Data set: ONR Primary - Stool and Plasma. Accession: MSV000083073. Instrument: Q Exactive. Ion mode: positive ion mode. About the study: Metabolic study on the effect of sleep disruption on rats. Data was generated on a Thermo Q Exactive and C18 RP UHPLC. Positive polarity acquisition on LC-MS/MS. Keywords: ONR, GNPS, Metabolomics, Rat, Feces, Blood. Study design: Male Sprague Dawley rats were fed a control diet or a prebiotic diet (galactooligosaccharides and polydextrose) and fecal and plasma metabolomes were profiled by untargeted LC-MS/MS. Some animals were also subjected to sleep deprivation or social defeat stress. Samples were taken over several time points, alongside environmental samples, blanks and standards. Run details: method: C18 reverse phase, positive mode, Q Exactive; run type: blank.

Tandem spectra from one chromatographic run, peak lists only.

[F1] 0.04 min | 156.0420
55.935 [3], 72.938 [68], 73.938 [4], 74.097 [15], 74.938 [2], 90.948 [27], 92.949 [3], 108.958 [5], 113.964 [100], 114.966 [7], 115.964 [10], 128.951 [2], 130.063 [9], 131.974 [59], 132.959 [3], 132.976 [7], 133.975 [6], 156.042 [89]

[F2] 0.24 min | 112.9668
56.966 [5], 70.980 [2], 71.941 [100], 72.938 [7], 88.991 [6], 89.951 [15], 90.948 [4], 102.022 [12], 107.001 [22], 107.962 [3], 112.967 [8]

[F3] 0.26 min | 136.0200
56.966 [14], 57.034 [2], 58.999 [2], 77.009 [5], 98.976 [5], 104.013 [3], 113.009 [12], 113.018 [3], 116.986 [5], 119.019 [6], 131.019 [100], 132.020 [10]

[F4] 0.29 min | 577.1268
158.996 [13], 170.996 [17], 189.007 [17], 201.007 [24], 219.017 [20], 237.028 [10], 243.018 [20], 261.028 [100], 262.031 [13], 273.027 [8], 277.023 [13], 279.038 [44], 291.038 [20], 295.035 [9], 307.056 [13], 321.049 [26], 351.060 [9], 493.090 [9]

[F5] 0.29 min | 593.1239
98.976 [10], 158.997 [52], 170.997 [19], 177.007 [35], 189.007 [27], 202.986 [23], 207.018 [7], 219.017 [49], 220.997 [36], 231.018 [9], 232.997 [15], 249.028 [12], 251.007 [15], 279.038 [11], 293.018 [17], 323.028 [100], 341.039 [7], 413.060 [25]

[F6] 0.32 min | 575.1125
98.976 [7], 158.997 [11], 170.997 [18], 177.006 [9], 189.007 [20], 201.006 [25], 219.017 [25], 231.019 [6], 237.027 [10], 243.017 [21], 261.028 [100], 279.039 [49], 291.039 [18], 321.049 [45], 351.059 [10], 381.071 [12], 399.081 [14], 485.079 [11]

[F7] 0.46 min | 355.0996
65.964 [5], 89.873 [5], 185.042 [16], 263.181 [5], 355.100 [100]

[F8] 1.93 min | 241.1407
56.965 [6], 116.095 [5], 201.021 [13], 219.032 [12], 241.141 [100]

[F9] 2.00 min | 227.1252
144.934 [3], 149.061 [5], 163.134 [4], 167.070 [7], 183.050 [4], 203.939 [15], 208.944 [8], 227.125 [100]

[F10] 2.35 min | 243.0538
197.012 [16], 199.064 [27], 215.059 [11], 217.075 [31], 225.043 [14], 243.054 [100]

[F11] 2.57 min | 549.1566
80.024 [10], 139.996 [9], 181.202 [10], 185.042 [17], 189.052 [100], 190.060 [14], 265.221 [10], 387.140 [73]

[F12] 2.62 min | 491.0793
73.049 [2], 131.068 [2], 171.000 [2], 205.047 [12], 254.135 [2], 266.078 [4], 491.080 [100]

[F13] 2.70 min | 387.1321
133.859 [3], 203.967 [3], 213.043 [25], 231.054 [100], 232.058 [4], 247.026 [3], 249.040 [3], 249.064 [54], 254.070 [8], 337.192 [3], 387.132 [35]

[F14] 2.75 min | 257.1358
72.081 [9], 140.068 [16], 177.141 [5], 198.148 [6], 199.065 [6], 215.037 [13], 215.059 [4], 216.039 [15], 217.074 [37], 229.087 [6], 234.050 [8], 235.085 [24], 257.136 [100]

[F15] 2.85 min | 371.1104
153.018 [8], 229.896 [6], 356.380 [6], 371.109 [100]

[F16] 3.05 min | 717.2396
139.997 [4], 140.068 [9], 146.858 [5], 175.036 [14], 183.183 [4], 205.047 [100], 279.083 [9], 325.105 [17], 446.916 [5], 528.718 [5], 624.380 [5]

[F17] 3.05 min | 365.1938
225.931 [5], 241.156 [5], 346.155 [5], 365.193 [100]

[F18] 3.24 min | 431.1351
187.005 [3], 225.020 [4], 243.031 [5], 261.042 [100], 262.045 [4], 279.052 [8], 284.058 [5], 412.116 [3], 413.125 [14], 431.134 [13]

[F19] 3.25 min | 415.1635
189.043 [2], 227.059 [25], 245.069 [100], 246.073 [5], 263.080 [72], 264.084 [3], 268.085 [4], 286.096 [3], 415.164 [34]

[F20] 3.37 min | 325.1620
55.019 [4], 107.086 [4], 137.060 [4], 163.039 [6], 165.055 [2], 181.050 [4], 191.086 [3], 219.081 [6], 247.075 [9], 263.129 [5], 264.077 [3], 265.084 [5], 275.069 [8], 279.101 [4], 292.073 [3], 293.081 [9], 307.094 [10], 325.162 [100]

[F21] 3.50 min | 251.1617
55.055 [1], 95.049 [2], 97.066 [2], 109.101 [2], 121.065 [2], 121.102 [2], 126.932 [2], 132.878 [2], 177.055 [2], 199.065 [2], 209.133 [4], 210.177 [2], 211.064 [5], 217.073 [2], 229.074 [57], 233.117 [2], 247.085 [30], 251.162 [100]

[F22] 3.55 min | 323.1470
55.019 [1], 81.071 [3], 95.049 [2], 105.070 [3], 179.106 [2], 215.108 [2], 231.137 [4], 241.158 [2], 259.167 [3], 264.289 [2], 280.265 [2], 287.164 [4], 291.100 [2], 305.137 [3], 305.173 [2], 305.211 [5], 323.146 [100]

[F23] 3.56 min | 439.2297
127.923 [4], 257.069 [10], 275.080 [10], 439.229 [100]

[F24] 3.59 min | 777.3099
72.884 [5], 78.098 [5], 154.127 [6], 159.042 [100], 175.037 [59], 181.019 [6], 233.043 [6], 293.918 [6], 375.059 [7], 383.824 [6], 397.163 [14], 729.428 [7], 777.309 [13]

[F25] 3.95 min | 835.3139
175.036 [100], 189.053 [9], 205.047 [86], 206.051 [9], 218.055 [6], 232.072 [8], 245.230 [5], 355.854 [6], 357.322 [6], 425.156 [11], 455.165 [31], 560.909 [6], 586.580 [6], 618.374 [6]

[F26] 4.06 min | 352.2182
69.071 [6], 107.086 [11], 122.899 [6], 140.057 [7], 287.202 [8], 294.811 [8], 303.193 [8], 321.156 [8], 325.107 [10], 333.204 [23], 334.207 [13], 352.217 [100]

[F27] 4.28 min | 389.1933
81.892 [4], 105.019 [4], 151.039 [19], 263.749 [5], 327.192 [20], 331.132 [5], 343.187 [7], 359.124 [6], 371.184 [26], 383.846 [6], 389.191 [100]

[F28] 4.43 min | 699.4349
229.075 [7], 241.111 [3], 247.085 [5], 251.096 [3], 259.122 [3], 269.106 [19], 287.116 [7], 333.172 [8], 351.184 [15], 369.195 [100], 370.198 [7], 387.205 [47], 388.209 [3], 410.221 [5]

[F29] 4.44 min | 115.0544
55.935 [17], 56.965 [9], 69.071 [6], 71.030 [7], 72.029 [2], 72.081 [4], 72.938 [100], 73.065 [3], 73.938 [11], 74.938 [19], 90.948 [43], 91.949 [4], 92.949 [9], 97.065 [4], 108.958 [13], 115.054 [41]

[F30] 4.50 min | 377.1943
57.891 [6], 118.105 [6], 141.142 [7], 149.096 [7], 331.185 [9], 339.691 [9], 377.189 [100]

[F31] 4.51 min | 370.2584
67.055 [32], 93.070 [32], 105.070 [33], 112.845 [27], 121.028 [63], 121.102 [32], 125.992 [31], 151.076 [58], 163.974 [31], 169.085 [100], 209.117 [46], 273.087 [31], 307.190 [78], 329.173 [39], 352.160 [58], 353.169 [46]

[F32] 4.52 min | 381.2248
165.052 [5], 193.084 [4], 274.055 [5], 349.109 [6], 366.107 [5], 381.227 [100]

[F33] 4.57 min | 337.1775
51.999 [4], 81.070 [7], 107.086 [10], 113.060 [5], 121.101 [8], 131.086 [6], 146.104 [6], 157.100 [5], 185.096 [7], 187.941 [5], 255.176 [6], 277.086 [6], 290.184 [12], 291.197 [6], 305.082 [14], 319.191 [10], 337.173 [100]

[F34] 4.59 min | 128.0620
55.055 [4], 57.034 [2], 67.055 [2], 68.936 [2], 81.034 [3], 81.070 [4], 83.050 [3], 83.086 [2], 85.007 [2], 85.065 [2], 109.029 [3], 122.019 [4], 128.062 [100]

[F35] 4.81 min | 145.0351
84.960 [12], 97.008 [8], 102.971 [2], 104.009 [2], 105.070 [3], 117.070 [5], 121.966 [10], 122.019 [100], 145.035 [5]

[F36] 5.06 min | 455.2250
71.979 [6], 95.086 [8], 125.097 [7], 195.099 [22], 211.094 [21], 226.902 [6], 245.139 [8], 267.121 [12], 455.223 [100]

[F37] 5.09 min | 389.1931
80.894 [3], 125.897 [4], 168.108 [4], 218.189 [4], 389.190 [100]

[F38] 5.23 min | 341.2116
55.055 [4], 67.055 [7], 79.055 [4], 81.071 [7], 95.086 [6], 97.102 [5], 107.086 [5], 121.101 [4], 125.096 [9], 137.060 [8], 149.096 [4], 151.076 [4], 153.091 [5], 189.112 [5], 227.221 [4], 291.335 [4], 329.907 [3], 341.209 [100]

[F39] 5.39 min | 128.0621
55.055 [4], 59.061 [3], 67.055 [4], 71.050 [5], 73.916 [3], 81.070 [6], 83.049 [5], 85.007 [7], 109.066 [3], 109.101 [4], 122.019 [4], 128.062 [100]

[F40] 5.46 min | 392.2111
105.034 [6], 133.029 [7], 149.023 [7], 213.080 [30], 229.074 [42], 231.090 [28], 235.126 [6], 241.074 [10], 243.090 [18], 247.084 [20], 261.103 [8], 317.210 [7], 333.174 [19], 351.148 [9], 351.185 [68], 369.195 [100], 385.793 [6], 392.210 [13]

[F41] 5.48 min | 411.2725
74.019 [6], 90.104 [4], 107.036 [5], 125.097 [5], 224.148 [6], 369.199 [12], 411.275 [100]

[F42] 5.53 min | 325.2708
69.071 [1], 79.055 [2], 81.071 [2], 91.055 [2], 93.070 [3], 95.086 [3], 99.081 [3], 105.070 [1], 109.101 [2], 119.085 [2], 166.911 [2], 196.087 [3], 212.810 [1], 289.180 [3], 306.747 [2], 307.190 [2], 325.271 [100]

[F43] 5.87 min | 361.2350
60.045 [9], 88.040 [4], 106.050 [23], 211.093 [5], 251.126 [5], 270.008 [5], 300.213 [5], 317.209 [5], 321.182 [95], 339.193 [9], 343.164 [10], 361.234 [100]

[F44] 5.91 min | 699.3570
67.070 [4], 72.060 [4], 321.178 [5], 339.196 [5], 343.163 [12], 361.174 [100], 362.177 [10], 383.215 [11], 395.174 [4], 444.500 [5], 699.356 [13]

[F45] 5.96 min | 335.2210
59.050 [10], 71.050 [10], 81.070 [14], 89.060 [37], 93.070 [11], 95.086 [8], 109.101 [14], 119.086 [9], 131.086 [8], 145.101 [11], 159.117 [23], 201.164 [72], 213.164 [16], 253.195 [8], 259.169 [9], 271.205 [18], 299.201 [8], 335.219 [100]

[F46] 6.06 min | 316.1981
131.086 [3], 145.065 [4], 147.080 [4], 157.065 [2], 171.080 [4], 187.112 [100], 188.115 [35], 199.112 [9], 200.115 [4], 213.127 [5], 214.130 [2], 227.143 [6], 228.146 [3], 269.189 [6], 270.193 [3], 316.198 [27]

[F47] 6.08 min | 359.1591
58.003 [2], 80.889 [2], 97.086 [2], 139.897 [2], 182.943 [2], 187.111 [4], 188.115 [4], 189.118 [2], 317.204 [6], 359.159 [100]

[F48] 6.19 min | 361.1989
133.962 [17], 135.080 [27], 220.095 [20], 315.191 [100], 315.945 [18], 321.144 [62], 361.197 [76]

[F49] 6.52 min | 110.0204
55.055 [3], 67.055 [36], 67.935 [2], 68.058 [3], 68.943 [3], 69.071 [4], 72.938 [4], 77.999 [4], 79.055 [3], 81.070 [13], 86.007 [4], 87.005 [100], 88.005 [5], 90.948 [3], 96.010 [18], 97.010 [6]

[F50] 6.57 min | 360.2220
67.055 [6], 84.104 [6], 84.899 [5], 115.049 [6], 140.829 [6], 252.165 [7], 318.212 [16], 319.194 [55], 319.223 [11], 337.166 [8], 337.205 [100], 338.208 [11], 360.221 [29]

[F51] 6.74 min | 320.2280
59.988 [5], 81.070 [11], 95.049 [6], 95.086 [10], 107.086 [11], 121.065 [8], 121.102 [8], 133.102 [8], 147.117 [8], 151.112 [11], 163.111 [14], 221.256 [8], 255.209 [8], 320.227 [100]

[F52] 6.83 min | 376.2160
81.070 [3], 102.850 [3], 107.086 [3], 117.889 [3], 192.007 [4], 214.111 [4], 260.218 [4], 293.204 [4], 335.189 [38], 353.200 [100], 354.204 [9], 371.213 [21], 376.216 [7]

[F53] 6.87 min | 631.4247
269.106 [3], 335.188 [28], 336.191 [2], 353.156 [5], 353.200 [100], 354.203 [7], 371.210 [38], 376.216 [7], 449.862 [3], 631.423 [8]

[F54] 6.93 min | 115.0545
55.935 [7], 56.966 [5], 69.071 [10], 71.030 [34], 72.029 [14], 72.081 [14], 72.938 [100], 73.938 [12], 74.938 [39], 80.035 [15], 81.034 [4], 90.948 [44], 91.949 [6], 92.948 [25], 108.959 [11], 115.055 [95]

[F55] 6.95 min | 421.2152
339.165 [2], 357.176 [4], 375.184 [16], 393.195 [100], 394.198 [11], 398.201 [5], 411.206 [6], 416.211 [16]

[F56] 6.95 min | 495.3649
62.042 [3], 67.055 [9], 69.070 [4], 76.888 [3], 81.070 [8], 83.086 [6], 93.070 [4], 337.178 [7], 495.365 [100]

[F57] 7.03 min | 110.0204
55.055 [3], 67.055 [22], 68.943 [3], 72.938 [3], 77.999 [3], 81.070 [6], 86.007 [2], 87.005 [100], 88.005 [8], 96.010 [17], 97.010 [7]

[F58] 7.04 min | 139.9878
55.055 [4], 56.966 [72], 57.936 [15], 67.055 [3], 72.938 [4], 74.097 [31], 79.055 [5], 83.050 [12], 93.071 [5], 95.086 [4], 97.065 [5], 97.992 [5], 98.962 [7], 98.984 [9], 113.964 [5], 116.002 [3], 116.972 [100], 139.988 [7]

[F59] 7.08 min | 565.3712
62.087 [4], 88.016 [4], 211.094 [9], 247.040 [5], 267.119 [8], 337.233 [6], 342.803 [6], 547.360 [18], 565.373 [100]

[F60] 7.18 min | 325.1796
67.055 [9], 81.070 [10], 95.086 [12], 103.055 [17], 114.070 [6], 131.049 [98], 197.118 [12], 297.208 [8], 325.175 [100]
